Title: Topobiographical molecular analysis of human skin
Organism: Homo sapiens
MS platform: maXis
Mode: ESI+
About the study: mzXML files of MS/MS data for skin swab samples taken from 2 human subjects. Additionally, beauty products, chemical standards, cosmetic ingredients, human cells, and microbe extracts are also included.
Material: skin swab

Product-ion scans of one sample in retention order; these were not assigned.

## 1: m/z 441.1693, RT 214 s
97.026	90
148.049	76
153.027	100
155.098	69
161.057	76
193.120	76
197.997	66
208.093	76
215.214	72
223.108	76
230.045	79
233.080	69
234.101	66
249.093	76
256.077	79
263.089	97
275.054	83
287.137	72
290.045	69
316.109	72
427.123	76
439.255	97

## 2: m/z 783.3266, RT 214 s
97.100	8
133.072	8
137.060	8
211.095	8
238.121	8
256.045	8
263.105	9
279.158	10
316.113	12
337.149	8
361.874	9
363.097	9
365.137	100
366.141	39
367.135	10
478.789	9
563.275	8
574.707	10
650.697	8
655.371	9
756.111	8
779.386	10

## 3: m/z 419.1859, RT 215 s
115.053	10
117.072	11
145.065	28
156.056	25
167.070	13
173.060	29
190.061	17
202.064	10
203.072	10
205.085	100
206.087	20
217.086	31
218.088	9
219.103	10
223.096	12
235.095	44
247.094	13
265.107	28
330.108	25
331.117	18
383.148	30
401.157	14

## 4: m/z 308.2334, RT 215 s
94.064	43
122.057	93
125.096	46
131.075	39
136.074	100
137.067	38
140.074	46
148.119	61
153.096	36
163.059	39
178.119	36
180.126	38
182.973	38
191.062	56
192.134	70
193.167	41
229.063	38
245.043	39
257.156	38
291.121	44
291.190	100
293.172	52

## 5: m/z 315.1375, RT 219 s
95.087	6
105.032	22
133.058	7
135.074	7
141.090	6
149.060	100
149.134	7
150.063	19
177.012	8
205.155	6
223.168	7
225.181	7
226.145	8
241.076	7
254.016	7
258.114	7
266.181	7
267.135	10
268.147	7
271.078	7
294.092	7
300.226	7

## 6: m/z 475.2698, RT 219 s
151.076	72
159.120	69
165.055	75
181.055	66
190.093	69
204.035	72
231.138	66
249.982	72
262.035	66
319.096	78
321.152	69
327.159	69
347.997	66
392.748	78
401.325	97
410.047	69
412.160	100
426.084	69
437.162	69
439.229	78
441.062	72
472.232	87

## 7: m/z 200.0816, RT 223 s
91.054	43
92.060	8
95.083	6
109.097	7
112.086	6
135.116	9
141.095	6
148.053	7
154.050	7
155.016	100
155.105	9
155.973	7
156.018	11
158.948	8
162.017	8
167.044	9
167.108	6
174.122	7
182.123	9
191.081	6
193.123	7
195.081	8

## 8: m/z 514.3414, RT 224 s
99.041	12
109.106	9
125.094	18
195.101	8
197.114	9
215.128	100
216.129	9
221.111	10
225.082	10
231.051	8
233.082	8
263.085	9
282.109	9
303.180	12
324.181	13
391.231	13
435.258	9
463.273	9
479.283	34
480.283	18
497.297	33
498.294	17

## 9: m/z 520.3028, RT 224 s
107.050	72
137.057	56
183.100	58
217.094	67
226.100	58
230.160	64
268.163	58
303.100	78
303.886	58
322.926	58
323.179	72
351.134	61
369.062	61
411.159	81
415.071	67
451.491	64
451.985	58
469.349	72
489.485	86
498.505	69
502.258	100
511.735	61

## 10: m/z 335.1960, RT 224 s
105.031	49
106.041	36
107.083	33
116.999	34
120.080	33
149.060	100
150.065	56
151.064	41
156.092	33
158.076	31
166.087	38
169.828	49
207.142	33
212.085	34
236.003	33
252.125	34
290.177	36
293.076	34
299.142	38
316.185	39
332.152	36
333.207	59

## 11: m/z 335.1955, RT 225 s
105.033	65
107.051	43
109.103	43
120.081	78
138.980	41
149.060	100
150.065	80
151.069	57
152.067	53
166.086	74
185.085	45
195.120	49
196.119	43
199.121	45
214.087	43
237.021	51
244.064	49
253.168	47
272.165	51
280.192	86
296.144	45
333.191	76

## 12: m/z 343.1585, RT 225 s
105.033	49
105.072	7
125.095	7
163.075	100
164.078	9
167.111	10
193.157	9
211.171	22
233.186	7
235.210	17
261.183	8
280.224	11
287.049	7
293.208	22
305.180	8
308.213	7
310.238	18
311.224	18
323.183	7
326.227	10
327.179	11
343.159	7

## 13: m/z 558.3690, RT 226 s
97.102	13
107.087	12
109.103	13
125.098	21
191.062	14
197.126	12
215.126	100
216.129	23
303.184	23
311.082	12
347.204	23
425.653	12
494.195	13
509.220	13
519.012	13
523.312	47
524.309	22
541.322	77
542.321	26
543.320	13
555.046	13
555.333	14

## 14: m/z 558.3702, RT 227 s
128.065	7
215.129	100
216.132	26
233.068	7
265.144	7
293.175	8
303.181	22
304.180	13
309.174	9
347.207	33
348.211	8
353.097	8
366.146	7
391.232	12
435.257	17
449.651	7
479.286	8
519.659	8
523.311	50
524.317	11
541.317	48
542.328	12

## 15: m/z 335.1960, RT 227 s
105.035	54
106.037	48
149.060	100
150.065	96
151.098	52
152.119	54
153.091	46
165.089	50
173.127	46
183.105	54
185.072	46
188.062	59
197.100	54
215.101	61
218.118	43
245.165	46
246.999	48
276.156	59
295.926	52
299.177	46
316.095	52
322.155	61

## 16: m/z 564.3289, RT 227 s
135.086	36
153.053	41
163.039	30
197.100	51
206.119	29
215.133	35
237.092	30
245.112	34
253.086	29
262.067	46
267.158	30
303.204	32
321.067	59
321.096	32
323.092	73
323.137	31
337.102	85
355.121	59
365.134	100
382.120	31
470.249	35
552.048	30

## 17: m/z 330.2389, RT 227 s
97.063	8
105.033	47
106.037	10
125.059	7
127.108	8
128.056	8
149.060	100
150.062	18
169.070	8
174.889	7
191.103	9
192.102	8
193.159	10
199.109	8
208.139	8
209.116	62
228.171	7
277.180	12
295.119	8
295.190	41
296.191	14
303.131	8

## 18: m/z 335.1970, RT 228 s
105.034	100
106.034	37
130.066	37
139.111	53
149.061	68
149.113	37
150.063	56
151.066	37
152.067	37
155.100	39
176.143	42
211.081	40
222.198	40
241.218	40
251.182	37
253.155	39
268.085	51
298.211	42
308.073	42
317.203	39
333.167	67
333.213	86

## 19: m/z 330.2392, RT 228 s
105.032	17
121.102	8
125.094	9
149.060	100
150.060	13
178.088	8
193.107	9
197.011	11
203.105	8
209.114	20
214.932	8
218.156	8
232.064	9
236.064	8
239.077	8
246.159	8
277.179	15
285.102	8
293.173	12
295.188	15
303.164	9
313.189	11

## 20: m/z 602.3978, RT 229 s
99.044	18
120.988	8
125.097	10
133.086	12
164.109	8
177.109	12
197.113	10
199.129	8
215.128	100
216.134	30
347.209	8
373.230	8
388.156	8
391.228	9
392.241	8
435.257	15
436.261	8
523.325	11
567.342	59
585.350	46
586.346	10
587.352	13

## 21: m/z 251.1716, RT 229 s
103.057	57
105.032	100
105.070	60
129.073	55
133.060	72
151.110	55
168.145	50
171.121	50
189.123	50
205.084	55
207.138	50
213.169	52
215.177	47
219.082	60
233.153	92
233.205	55
245.072	50
248.062	52
249.143	90

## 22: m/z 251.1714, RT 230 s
105.033	24
115.963	32
129.025	25
175.113	31
177.099	24
192.966	30
193.085	23
205.101	23
219.108	26
222.112	32
233.165	26
249.146	100
249.191	30

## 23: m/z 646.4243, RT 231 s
97.102	14
129.103	31
132.104	13
141.104	14
143.116	12
186.117	20
197.115	13
205.127	16
214.121	15
215.128	100
216.131	22
303.184	20
337.104	31
347.204	15
391.228	13
443.269	17
479.287	16
530.452	13
611.365	41
612.365	23
629.375	55
630.380	23

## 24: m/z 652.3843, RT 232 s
105.036	6
119.088	10
129.104	9
131.093	6
142.122	7
149.099	6
157.068	7
169.111	7
181.097	6
238.195	7
248.144	7
261.112	15
325.837	7
337.104	100
338.108	19
365.140	13
366.151	7
401.656	7
508.206	7
584.376	6
629.660	8
650.486	8

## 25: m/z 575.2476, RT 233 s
108.090	6
112.076	7
121.099	6
160.989	9
214.128	7
215.028	9
233.089	8
260.105	7
261.111	61
262.114	14
269.128	6
303.166	6
319.193	6
337.105	100
337.161	8
337.192	6
338.109	17
365.134	32
380.214	7
420.281	7
447.259	7
474.142	6

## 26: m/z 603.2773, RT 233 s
129.075	5
147.051	4
261.111	17
262.112	6
365.135	100
366.139	32
367.143	5
601.307	5
601.353	9

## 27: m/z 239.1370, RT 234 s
91.053	5
105.034	74
106.038	9
109.101	5
135.042	5
139.053	5
142.124	5
163.076	100
164.078	19
165.089	4
165.168	4
169.996	5
181.125	5
233.050	5
237.073	4
237.106	4

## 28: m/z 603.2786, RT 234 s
108.051	6
131.087	7
133.090	8
156.063	7
174.075	6
187.106	6
229.039	6
245.047	6
261.108	23
278.083	6
288.932	7
295.181	8
310.108	6
365.136	100
366.138	26
387.140	7
403.236	7
444.262	7
465.188	7
506.286	6
528.567	7
587.341	6

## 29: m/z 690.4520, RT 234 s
115.053	10
123.044	10
125.094	10
129.068	18
133.104	10
171.108	10
197.122	23
215.128	100
216.133	12
241.135	14
285.814	12
359.243	12
365.132	17
391.233	16
525.304	12
592.392	11
647.051	10
655.385	33
656.382	16
672.379	11
673.397	26
674.413	21

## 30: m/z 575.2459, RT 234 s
125.061	8
125.099	8
150.029	7
183.030	7
197.125	7
206.119	7
215.028	7
231.060	8
261.109	28
273.135	8
282.099	8
287.130	8
335.148	8
337.054	8
337.104	100
338.109	19
348.116	10
365.134	32
405.239	9
454.771	11
509.692	10
568.794	9

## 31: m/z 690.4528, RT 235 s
145.067	16
167.087	15
197.116	29
215.127	100
216.137	18
219.141	22
234.134	15
241.155	20
312.187	15
326.189	14
329.194	15
347.212	14
355.210	15
393.044	16
431.242	15
507.275	19
630.179	21
655.393	30
656.023	16
665.704	15
667.711	16
673.395	37

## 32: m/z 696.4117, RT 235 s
128.074	94
131.047	88
140.091	85
153.084	82
169.127	85
247.135	82
288.149	91
342.199	85
366.138	82
373.206	82
376.174	82
379.176	97
389.234	82
431.279	85
448.665	82
461.234	85
539.244	82
657.017	94
672.529	100
693.425	88
694.397	94
694.767	88

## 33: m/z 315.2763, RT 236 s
105.034	6
149.059	18
212.201	100
213.204	15

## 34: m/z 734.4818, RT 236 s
95.089	16
99.047	25
103.056	18
133.097	23
143.086	16
177.115	18
197.115	42
215.127	100
216.128	23
221.863	16
224.137	16
229.066	20
239.066	20
342.143	16
367.179	16
377.223	20
398.900	18
646.646	18
699.415	48
700.414	21
701.445	17
717.425	38

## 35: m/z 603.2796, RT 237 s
243.099	5
261.109	25
262.110	9
365.136	100
366.139	23
367.143	8

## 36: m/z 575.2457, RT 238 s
177.134	4
181.128	4
187.103	7
197.010	6
261.110	45
262.113	6
335.186	9
337.104	100
338.110	26
339.112	6
340.073	7
358.083	13
365.132	5
439.239	4
444.145	4

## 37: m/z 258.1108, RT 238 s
105.033	53
106.036	10
117.092	5
163.076	100
164.079	16
179.001	7
197.010	4
215.020	7
239.127	38
240.131	16

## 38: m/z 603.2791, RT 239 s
121.106	4
261.107	24
365.136	100
366.139	18
367.139	8

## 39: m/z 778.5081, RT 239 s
97.064	19
99.043	21
117.036	18
149.066	21
157.100	26
197.114	19
215.128	100
259.155	26
325.884	18
368.127	18
377.710	18
458.765	18
479.303	21
493.532	21
522.296	21
571.006	19
573.341	18
585.150	18
619.390	21
627.850	24
756.461	22
761.451	49

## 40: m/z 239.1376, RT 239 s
105.034	57
106.036	7
163.076	100
164.078	12

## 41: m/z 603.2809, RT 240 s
261.110	22
262.114	8
365.136	100
365.191	4
366.141	25
367.142	6
385.161	5

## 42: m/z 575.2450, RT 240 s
261.110	38
262.115	7
337.104	100
338.109	15
339.114	6
358.073	5
561.270	5

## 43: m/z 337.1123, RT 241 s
98.985	72
105.036	67
116.989	56
119.075	75
121.106	67
145.062	56
150.980	56
163.072	56
167.108	61
178.999	56
204.038	67
207.108	72
216.112	61
218.003	89
221.079	61
221.780	78
237.095	100
239.979	69
251.097	58
253.009	69
301.202	75
335.179	97

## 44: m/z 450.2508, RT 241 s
111.043	13
155.072	11
227.131	4
413.225	4
433.206	100
434.210	24
435.213	4

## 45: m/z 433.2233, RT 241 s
99.043	16
101.058	14
113.061	23
123.083	14
127.074	51
155.069	100
156.074	31
171.100	16
173.079	21
180.922	14
197.117	20
199.129	14
217.106	50
227.127	52
305.149	16
335.122	17
341.750	16
345.155	19
373.010	16
389.178	66
395.219	17
431.202	28

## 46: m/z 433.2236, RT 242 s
99.041	25
105.073	16
111.044	25
113.059	29
127.074	33
137.058	24
140.039	15
155.070	100
163.074	17
173.079	25
184.140	15
215.126	24
217.106	99
236.083	17
261.136	26
264.086	16
267.161	15
315.084	23
320.152	16
345.157	34
375.149	15
389.185	88

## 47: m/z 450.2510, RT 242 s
111.044	5
155.070	13
433.208	100
434.211	18

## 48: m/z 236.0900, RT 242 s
105.034	27
117.091	12
163.076	100

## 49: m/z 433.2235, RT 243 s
105.030	13
123.080	19
127.074	13
132.941	13
155.071	26
173.081	20
199.126	15
213.111	30
215.027	26
217.111	22
227.127	100
228.138	27
231.123	17
243.115	16
245.138	18
289.135	14
295.153	15
371.170	14
389.196	18
401.216	87
413.220	23
414.220	35

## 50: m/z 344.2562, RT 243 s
105.034	35
106.036	12
109.099	6
123.044	7
125.100	7
139.036	6
163.075	100
163.115	6
164.077	21
190.110	7
192.113	7
197.117	7
214.137	6
217.132	7
223.131	9
251.199	19
273.069	6
290.204	6
291.198	7
309.211	6
317.100	8
326.231	11

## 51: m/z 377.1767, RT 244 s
105.031	7
179.002	8
197.010	8
258.101	100
259.103	11
260.098	5
295.087	13

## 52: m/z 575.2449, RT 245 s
261.110	43
262.114	8
335.220	6
337.104	100
338.109	23
340.071	5
358.078	6
365.132	8

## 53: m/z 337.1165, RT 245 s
110.978	23
115.053	17
150.985	16
157.015	17
163.041	17
192.886	17
215.034	26
219.138	17
244.080	16
247.105	19
255.069	19
257.004	19
260.165	20
277.225	17
297.076	17
309.100	20
323.737	16
332.235	17
335.180	50
335.222	100

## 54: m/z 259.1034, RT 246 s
97.100	36
103.076	42
105.036	30
106.087	53
109.105	31
111.122	33
157.127	33
164.077	37
197.019	47
199.169	100
200.172	56
208.182	33
212.203	33
215.072	34
217.071	33
218.085	33
221.153	33
225.153	30
243.080	39
257.102	33
257.247	39
257.275	30

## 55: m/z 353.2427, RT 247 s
136.123	22
159.111	21
169.026	22
175.028	21
177.126	26
178.101	24
181.085	21
181.999	25
195.104	43
227.133	28
233.169	22
239.160	25
268.124	25
271.108	28
276.110	22
277.215	25
283.202	23
291.153	27
313.204	23
335.170	22
351.179	22
351.214	100

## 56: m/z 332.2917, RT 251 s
99.041	5
105.033	15
107.088	8
133.083	5
139.071	5
149.060	100
150.063	15
163.105	6
165.120	5
169.116	5
171.105	5
197.022	5
200.943	5
253.000	5
272.127	5
276.051	6
277.135	5
299.072	6
313.665	5
314.269	13
317.129	5
330.255	8

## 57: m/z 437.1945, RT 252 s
116.066	21
117.068	17
138.021	20
162.030	17
175.113	30
191.087	20
235.134	52
249.106	20
257.096	16
266.139	16
292.192	17
297.127	17
317.135	24
377.158	100
378.167	37
422.256	18
423.200	29
428.760	17
429.234	20
432.221	18
434.257	17
435.267	70

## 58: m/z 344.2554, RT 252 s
97.063	6
105.034	36
121.102	6
134.980	6
153.128	6
163.075	100
164.078	38
175.144	6
193.122	6
215.177	7
226.145	7
231.780	7
233.190	9
251.201	17
258.101	6
263.158	6
289.223	8
308.220	8
320.145	6
326.233	14
327.239	9
339.112	6

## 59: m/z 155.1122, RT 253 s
95.049	16
95.087	13
96.092	6
97.994	6
99.046	7
100.031	7
105.028	7
107.085	10
109.061	8
109.101	100
110.104	27
113.059	15
114.065	7
115.937	7
119.085	7
122.090	7
137.094	41
137.132	5
138.096	10
153.086	7

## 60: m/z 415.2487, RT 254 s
93.072	14
97.100	20
125.096	32
157.088	13
171.100	60
182.127	13
189.111	35
227.128	100
228.135	16
236.086	13
245.068	14
259.102	13
261.109	62
262.116	32
262.145	16
284.126	14
289.135	14
308.161	13
323.179	13
381.222	14
397.225	81
398.224	24

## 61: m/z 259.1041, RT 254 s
105.032	33
109.100	50
122.064	33
124.118	36
130.086	48
134.074	43
137.095	34
139.074	36
139.111	43
146.038	48
164.088	59
171.095	38
187.111	34
193.057	36
205.161	43
227.055	47
229.081	40
231.083	45
237.217	38
240.185	40
247.082	36
257.245	100

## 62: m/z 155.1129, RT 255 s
95.084	7
109.059	5
109.102	100
110.104	29
119.085	8
137.096	31
138.100	5
155.109	7

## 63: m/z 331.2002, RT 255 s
105.033	21
119.060	9
123.039	9
133.099	8
135.021	10
137.099	8
140.984	9
149.059	100
150.066	14
177.088	16
178.090	16
184.167	10
209.110	8
226.216	21
267.112	9
267.158	9
272.111	8
275.164	10
300.109	9
312.075	10
329.118	9
329.275	10
